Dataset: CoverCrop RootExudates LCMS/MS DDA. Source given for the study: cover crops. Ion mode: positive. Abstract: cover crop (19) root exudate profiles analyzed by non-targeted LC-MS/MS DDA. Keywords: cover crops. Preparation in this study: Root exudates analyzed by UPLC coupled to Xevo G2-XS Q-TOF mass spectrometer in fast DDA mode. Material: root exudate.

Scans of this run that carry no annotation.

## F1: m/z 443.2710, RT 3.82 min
86.096 (485); 86.104 (125); 115.090 (141); 156.117 (405); 158.091 (212);
175.120 (999); 229.161 (102); 269.187 (122); 271.175 (943); 426.290 (101)

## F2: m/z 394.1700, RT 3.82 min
86.097 (772); 120.082 (999); 166.089 (653); 175.085 (193); 200.087 (247);
201.123 (166); 247.091 (234); 263.104 (221); 281.122 (156); 298.673 (151)

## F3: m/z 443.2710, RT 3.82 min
86.098 (481); 116.072 (460); 122.058 (310); 137.072 (350); 156.111 (476);
156.120 (462); 175.114 (598); 175.122 (999); 229.156 (393); 271.177 (875)

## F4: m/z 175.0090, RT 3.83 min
70.063 (310); 91.055 (267); 91.061 (218); 117.057 (472); 117.064 (429);
117.072 (267); 119.045 (219); 144.047 (212); 145.054 (999); 160.111 (245)

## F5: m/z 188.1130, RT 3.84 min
91.054 (68); 115.056 (189); 116.059 (108); 117.067 (73); 146.093 (105);
147.104 (60); 160.112 (999); 160.123 (162); 161.118 (132); 186.128 (52)

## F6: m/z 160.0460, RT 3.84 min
89.041 (228); 90.047 (135); 101.038 (98); 102.047 (223); 116.051 (61);
117.057 (999); 128.050 (127); 129.057 (239); 129.062 (83); 145.051 (149)

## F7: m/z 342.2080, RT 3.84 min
70.066 (999); 86.097 (227); 102.059 (99); 110.974 (95); 112.114 (188);
114.058 (103); 183.150 (556); 183.166 (159); 229.161 (708); 269.133 (104)

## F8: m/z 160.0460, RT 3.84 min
89.036 (112); 89.045 (88); 90.047 (284); 101.040 (100); 102.047 (134);
117.058 (999); 118.065 (56); 128.051 (149); 129.057 (207); 145.054 (189)

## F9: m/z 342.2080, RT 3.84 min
70.061 (616); 70.067 (546); 86.099 (660); 107.056 (190); 183.148 (779);
183.159 (232); 229.151 (999); 229.165 (578); 230.160 (376); 342.208 (280)

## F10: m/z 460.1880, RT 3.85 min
133.087 (30); 175.127 (38); 187.146 (70); 194.105 (999); 195.109 (100)

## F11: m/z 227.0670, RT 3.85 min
139.048 (79); 140.050 (173); 145.016 (62); 167.060 (999); 167.074 (127);
168.065 (83); 184.087 (398); 185.089 (55); 185.120 (92); 210.067 (822)

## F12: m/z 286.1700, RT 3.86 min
101.061 (221); 109.061 (80); 109.104 (160); 127.072 (208); 137.096 (512);
137.105 (289); 165.091 (197); 178.089 (97); 227.128 (999); 228.129 (143)

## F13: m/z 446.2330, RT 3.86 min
87.045 (266); 89.059 (357); 103.040 (999); 121.086 (107); 133.088 (624);
147.064 (182); 173.130 (103); 175.094 (104); 177.115 (228); 418.274 (96)

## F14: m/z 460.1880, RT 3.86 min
194.104 (999); 195.107 (103); 199.076 (49); 353.280 (34)

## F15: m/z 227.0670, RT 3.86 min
140.049 (70); 167.061 (999); 167.070 (371); 168.060 (88); 182.067 (68);
184.085 (195); 184.096 (137); 189.044 (103); 210.060 (310); 210.069 (862)

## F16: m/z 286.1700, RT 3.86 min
81.075 (208); 99.044 (135); 101.062 (249); 109.063 (200); 109.100 (167);
110.075 (185); 127.077 (357); 137.097 (810); 165.091 (195); 227.130 (999)

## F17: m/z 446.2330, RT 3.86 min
89.060 (315); 103.040 (999); 131.072 (201); 133.085 (438); 133.095 (167);
147.064 (157); 179.033 (140); 183.116 (149); 219.128 (169); 429.198 (157)

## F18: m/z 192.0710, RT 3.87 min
106.066 (122); 107.073 (350); 108.081 (445); 132.081 (82); 134.061 (556);
149.084 (644); 150.092 (999); 151.057 (133); 151.097 (84); 174.098 (79)

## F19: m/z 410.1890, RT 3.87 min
84.082 (999); 98.098 (132); 105.070 (229); 126.091 (84); 127.043 (87);
144.103 (996); 201.132 (69); 270.133 (104); 288.147 (327); 410.191 (125)

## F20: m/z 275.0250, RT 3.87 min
135.080 (73); 158.037 (625); 186.028 (113); 188.052 (105); 214.027 (999);
215.025 (104); 242.021 (792); 242.037 (129); 243.028 (128); 260.027 (64)

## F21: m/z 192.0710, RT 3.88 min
106.065 (82); 107.074 (280); 108.081 (382); 108.088 (118); 132.082 (50);
134.061 (361); 149.085 (508); 150.091 (999); 151.096 (78); 174.092 (85)

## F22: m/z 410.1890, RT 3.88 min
84.081 (999); 105.071 (236); 127.048 (81); 144.104 (831); 145.049 (74);
288.145 (494); 295.057 (64); 311.113 (81); 319.213 (65); 410.190 (114)

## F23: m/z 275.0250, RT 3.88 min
130.040 (80); 158.038 (495); 160.052 (62); 171.090 (63); 186.040 (62);
188.049 (100); 214.027 (999); 214.041 (148); 231.025 (57); 242.024 (922)

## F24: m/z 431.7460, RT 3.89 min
70.066 (311); 129.103 (99); 132.067 (381); 166.073 (740); 169.134 (152);
226.158 (131); 229.120 (999); 230.124 (94); 367.238 (88); 422.276 (89)

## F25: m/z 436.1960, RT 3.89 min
155.118 (214); 172.144 (318); 226.083 (66); 226.097 (87); 265.086 (999);
266.091 (136); 291.065 (79); 348.124 (691); 349.129 (141); 419.207 (84)

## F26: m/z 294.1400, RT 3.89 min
106.067 (173); 116.050 (217); 134.060 (686); 162.055 (999); 162.068 (173);
163.039 (92); 163.046 (174); 167.070 (93); 167.078 (93); 237.107 (194)

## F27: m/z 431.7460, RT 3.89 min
70.066 (266); 129.104 (131); 132.067 (269); 166.073 (911); 169.133 (106);
197.129 (79); 226.157 (160); 229.119 (999); 339.236 (98); 422.273 (82)

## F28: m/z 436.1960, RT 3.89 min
155.117 (217); 172.144 (311); 226.088 (211); 237.095 (52); 265.087 (999);
266.088 (61); 291.063 (71); 348.124 (677); 349.126 (99); 419.198 (69)

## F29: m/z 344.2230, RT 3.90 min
72.081 (172); 86.095 (999); 86.101 (887); 87.103 (106); 104.109 (106);
170.114 (68); 185.165 (769); 185.176 (234); 186.171 (87); 199.189 (68)

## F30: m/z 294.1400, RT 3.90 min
106.070 (349); 107.048 (191); 107.055 (238); 116.052 (226); 134.059 (999);
134.070 (215); 162.052 (878); 162.062 (502); 163.050 (398); 167.073 (275)

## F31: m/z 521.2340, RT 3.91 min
112.113 (164); 127.039 (58); 136.039 (172); 136.049 (58); 145.056 (53);
172.134 (217); 280.086 (43); 316.177 (271); 376.232 (472); 462.236 (999)

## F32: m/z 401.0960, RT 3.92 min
219.083 (463); 237.092 (340); 247.076 (387); 262.063 (351); 263.071 (722);
264.077 (306); 297.109 (385); 342.109 (999); 368.087 (630); 369.101 (578)

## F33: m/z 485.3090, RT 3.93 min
114.091 (819); 114.097 (234); 209.169 (205); 227.175 (999); 228.158 (441);
228.174 (221); 340.261 (868); 341.249 (732); 467.323 (363); 468.311 (143)

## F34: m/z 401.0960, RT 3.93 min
129.109 (379); 219.084 (337); 247.072 (302); 263.061 (346); 263.074 (422);
323.090 (459); 325.111 (333); 342.109 (999); 342.122 (515); 368.094 (646)

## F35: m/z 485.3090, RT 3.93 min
114.093 (999); 227.179 (551); 228.158 (471); 244.199 (194); 340.260 (224);
341.239 (188); 341.255 (181); 354.238 (171); 355.224 (178); 467.325 (155)

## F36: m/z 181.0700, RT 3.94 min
115.052 (72); 141.066 (48); 141.075 (48); 152.065 (113); 153.076 (52);
154.067 (43); 165.071 (999); 166.076 (264); 178.076 (40); 178.097 (39)

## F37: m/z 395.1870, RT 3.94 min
165.063 (99); 221.996 (235); 224.000 (90); 224.009 (134); 239.997 (189);
267.167 (999); 268.172 (143); 279.133 (80); 283.984 (157); 283.997 (138)

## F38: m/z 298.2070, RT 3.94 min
83.089 (66); 96.082 (81); 112.112 (999); 114.091 (304); 114.103 (55);
148.119 (57); 200.075 (73); 216.068 (560); 216.078 (113); 217.069 (149)

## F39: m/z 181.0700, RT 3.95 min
91.054 (102); 115.058 (71); 152.060 (100); 153.073 (66); 165.072 (999);
165.084 (131); 166.075 (234); 166.085 (68); 178.076 (91); 179.089 (66)

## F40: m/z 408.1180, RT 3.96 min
120.080 (153); 147.044 (256); 175.040 (999); 216.099 (183); 232.099 (311);
268.078 (178); 323.091 (138); 351.089 (501); 362.106 (195); 376.118 (120)

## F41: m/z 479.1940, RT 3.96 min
175.038 (113); 184.076 (255); 202.088 (143); 215.082 (534); 257.090 (223);
351.091 (236); 407.168 (245); 408.144 (999); 408.169 (255); 409.149 (193)

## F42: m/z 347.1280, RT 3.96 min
106.030 (63); 124.040 (999); 289.167 (58)

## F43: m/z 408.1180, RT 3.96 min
119.048 (173); 120.081 (345); 147.049 (245); 175.039 (999); 215.142 (100);
216.102 (214); 231.119 (193); 232.096 (174); 323.092 (99); 351.086 (481)

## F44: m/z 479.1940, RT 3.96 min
202.091 (246); 215.081 (982); 215.090 (340); 257.090 (279); 257.104 (248);
346.131 (509); 351.085 (495); 408.146 (999); 408.170 (282); 409.164 (294)

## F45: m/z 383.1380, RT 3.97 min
235.074 (143); 262.066 (137); 263.072 (456); 308.071 (177); 323.091 (279);
339.179 (999); 340.184 (126); 351.081 (121); 365.116 (123); 368.094 (170)

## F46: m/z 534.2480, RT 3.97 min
354.206 (999); 355.211 (148); 372.217 (174)

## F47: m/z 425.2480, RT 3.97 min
70.066 (179); 116.070 (107); 169.136 (480); 183.151 (637); 197.130 (394);
211.144 (999); 212.143 (72); 212.155 (91); 263.124 (127); 310.207 (140)

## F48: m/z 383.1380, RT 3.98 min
235.074 (193); 262.061 (198); 263.071 (443); 322.076 (144); 323.096 (135);
339.178 (999); 340.178 (137); 350.082 (138); 351.083 (135); 368.092 (203)

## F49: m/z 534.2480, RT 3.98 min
354.206 (999); 355.211 (231); 372.218 (186); 373.221 (42)

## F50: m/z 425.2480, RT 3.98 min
70.064 (218); 72.085 (165); 116.070 (289); 169.134 (308); 183.149 (496);
197.125 (206); 211.145 (999); 215.139 (137); 263.117 (138); 263.129 (194)

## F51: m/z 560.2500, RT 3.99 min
161.097 (95); 189.089 (42); 233.120 (93); 263.131 (68); 281.141 (50);
325.163 (98); 381.159 (37); 409.151 (39); 501.197 (999); 502.199 (161)

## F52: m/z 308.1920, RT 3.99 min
93.076 (92); 108.079 (106); 108.086 (119); 108.093 (100); 110.097 (999);
117.055 (129); 192.175 (943); 193.178 (96); 193.194 (57); 234.093 (76)

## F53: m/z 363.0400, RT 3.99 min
119.052 (421); 129.038 (163); 147.047 (572); 160.078 (241); 175.041 (999);
207.065 (626); 229.048 (295); 229.063 (174); 230.129 (141); 305.134 (210)

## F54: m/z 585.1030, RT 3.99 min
245.077 (97); 245.125 (63); 358.158 (108); 403.115 (70); 423.105 (999);
424.109 (119); 424.137 (92); 451.102 (729); 452.106 (202); 469.113 (333)

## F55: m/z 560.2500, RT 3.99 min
161.100 (52); 189.096 (50); 233.125 (46); 263.129 (85); 281.140 (43);
325.166 (166); 381.154 (49); 501.196 (999); 502.200 (182); 542.225 (37)

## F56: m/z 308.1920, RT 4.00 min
93.073 (87); 108.079 (237); 110.095 (729); 110.100 (351); 135.087 (81);
191.176 (136); 192.175 (999); 193.182 (82); 234.099 (178); 291.179 (99)

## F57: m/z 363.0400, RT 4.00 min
117.058 (185); 119.048 (211); 147.038 (225); 147.046 (222); 160.078 (306);
175.040 (999); 207.067 (427); 216.113 (242); 271.150 (217); 285.116 (224)

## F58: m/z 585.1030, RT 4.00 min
157.012 (155); 184.072 (159); 358.164 (160); 370.202 (178); 423.106 (999);
424.112 (111); 451.100 (888); 452.102 (260); 469.104 (236); 470.117 (153)

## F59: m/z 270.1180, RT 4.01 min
77.043 (37); 79.056 (91); 103.055 (999); 104.059 (53); 107.050 (287);
122.096 (722); 123.100 (31); 131.050 (204)

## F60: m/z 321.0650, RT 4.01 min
82.073 (980); 86.097 (739); 98.071 (720); 98.078 (999); 110.071 (890);
130.065 (720); 145.089 (710); 146.061 (999); 174.059 (720); 223.036 (909)
